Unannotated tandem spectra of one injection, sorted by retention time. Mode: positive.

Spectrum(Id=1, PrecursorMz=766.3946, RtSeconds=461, mz_values=np.array([87.045, 103.077, 133.087, 163.078, 177.111, 253.110, 311.150, 351.183, 766.395]), intensity_values=np.array([2, 4, 4, 3, 3, 3, 2, 4, 100]))

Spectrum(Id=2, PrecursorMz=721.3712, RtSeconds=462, mz_values=np.array([89.059, 119.053, 133.086, 145.065, 147.048, 147.103, 177.115, 191.077, 191.105, 223.092, 323.140, 367.172, 374.310, 718.129, 718.452, 718.789, 719.130, 719.456, 721.370]), intensity_values=np.array([2, 2, 4, 2, 3, 1, 3, 1, 1, 2, 1, 2, 1, 3, 2, 2, 2, 1, 100]))

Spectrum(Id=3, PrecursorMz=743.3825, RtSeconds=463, mz_values=np.array([89.060, 103.077, 133.086, 137.059, 177.115, 205.042, 267.125, 363.132, 723.121, 723.464, 743.382]), intensity_values=np.array([5, 3, 8, 3, 2, 3, 3, 3, 3, 2, 100]))

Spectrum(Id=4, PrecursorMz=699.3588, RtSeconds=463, mz_values=np.array([89.060, 116.077, 119.053, 129.093, 133.086, 147.047, 147.102, 149.095, 177.111, 251.135, 321.185, 335.164, 369.194, 399.193, 409.192, 697.424, 699.354]), intensity_values=np.array([2, 1, 2, 1, 5, 2, 2, 2, 3, 1, 2, 1, 2, 2, 2, 1, 100]))

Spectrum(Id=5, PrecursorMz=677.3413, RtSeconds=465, mz_values=np.array([75.026, 89.060, 123.044, 133.085, 163.084, 191.130, 197.083, 237.112, 674.102, 674.436, 674.765, 675.101, 675.447, 677.342]), intensity_values=np.array([2, 4, 2, 3, 2, 2, 2, 1, 7, 11, 9, 5, 2, 100]))

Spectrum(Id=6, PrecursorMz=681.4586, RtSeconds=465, mz_values=np.array([87.044, 89.062, 97.064, 99.083, 103.077, 115.077, 121.067, 133.089, 143.108, 177.117, 181.087, 201.152, 237.115, 251.119, 353.275, 381.206, 545.345, 659.753, 677.842, 678.344, 678.844, 679.341, 679.411, 679.783, 679.840, 681.453]), intensity_values=np.array([6, 6, 6, 6, 4, 5, 5, 5, 8, 5, 4, 4, 6, 4, 5, 4, 4, 5, 48, 100, 77, 30, 4, 5, 13, 4]))

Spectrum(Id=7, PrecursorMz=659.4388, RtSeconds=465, mz_values=np.array([129.091, 136.064, 144.108, 281.182, 310.130, 341.161, 345.142, 655.834, 656.331, 656.832, 657.327, 657.825]), intensity_values=np.array([7, 6, 6, 8, 6, 9, 7, 40, 100, 85, 46, 18]))

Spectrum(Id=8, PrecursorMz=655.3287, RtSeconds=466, mz_values=np.array([75.027, 87.079, 89.059, 101.066, 117.091, 119.052, 129.091, 133.086, 139.071, 143.108, 179.068, 191.128, 237.106, 295.155, 299.065, 323.151, 325.128, 365.160, 373.228, 529.346, 655.328]), intensity_values=np.array([2, 2, 3, 2, 2, 2, 3, 3, 2, 4, 2, 2, 2, 5, 3, 2, 2, 2, 2, 2, 100]))

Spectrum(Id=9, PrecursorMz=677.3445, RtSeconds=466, mz_values=np.array([123.042, 181.085, 195.096, 291.235, 309.186, 381.188, 383.242, 674.096, 674.433, 674.775, 675.101, 675.454, 677.340]), intensity_values=np.array([6, 7, 5, 4, 4, 4, 5, 14, 23, 20, 12, 4, 100]))

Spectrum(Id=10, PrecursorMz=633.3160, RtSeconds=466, mz_values=np.array([89.063, 123.044, 133.089, 139.072, 143.105, 147.048, 180.116, 191.129, 193.116, 197.081, 205.143, 209.082, 279.125, 323.158, 329.159, 373.223, 611.043, 611.398, 630.073, 630.731, 631.083, 631.398, 633.315]), intensity_values=np.array([5, 5, 7, 3, 4, 5, 4, 2, 2, 3, 3, 2, 3, 2, 3, 3, 3, 4, 3, 3, 4, 3, 100]))

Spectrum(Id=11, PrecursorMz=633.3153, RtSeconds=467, mz_values=np.array([73.028, 85.066, 101.055, 115.075, 129.092, 133.087, 143.107, 147.104, 163.075, 195.100, 237.111, 265.103, 293.131, 307.152, 630.077, 630.404, 630.735, 631.337, 631.412, 633.313]), intensity_values=np.array([4, 4, 4, 3, 3, 5, 6, 3, 3, 3, 4, 3, 3, 4, 6, 11, 6, 4, 4, 100]))

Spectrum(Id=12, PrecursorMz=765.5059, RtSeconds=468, mz_values=np.array([133.088, 137.056, 143.104, 180.109, 181.082, 237.115, 258.823, 369.186, 744.973, 762.480, 765.500]), intensity_values=np.array([7, 6, 5, 4, 4, 4, 4, 6, 4, 5, 100]))

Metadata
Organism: Ceratotherium simum simum
MS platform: maXis
Study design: Serum metabolomes of three rhinoceros species (black, greater one-horned, southern white) were profiled by untargeted LC-MS/MS. Serum was analysed undigested and after in vitro digestion, with blanks, pools and standards as controls.
Preparation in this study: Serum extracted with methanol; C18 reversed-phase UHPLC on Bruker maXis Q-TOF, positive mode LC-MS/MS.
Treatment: digested
Material: serum
Extract: methanol
Data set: SD Zoo - Rhino serum - 2020
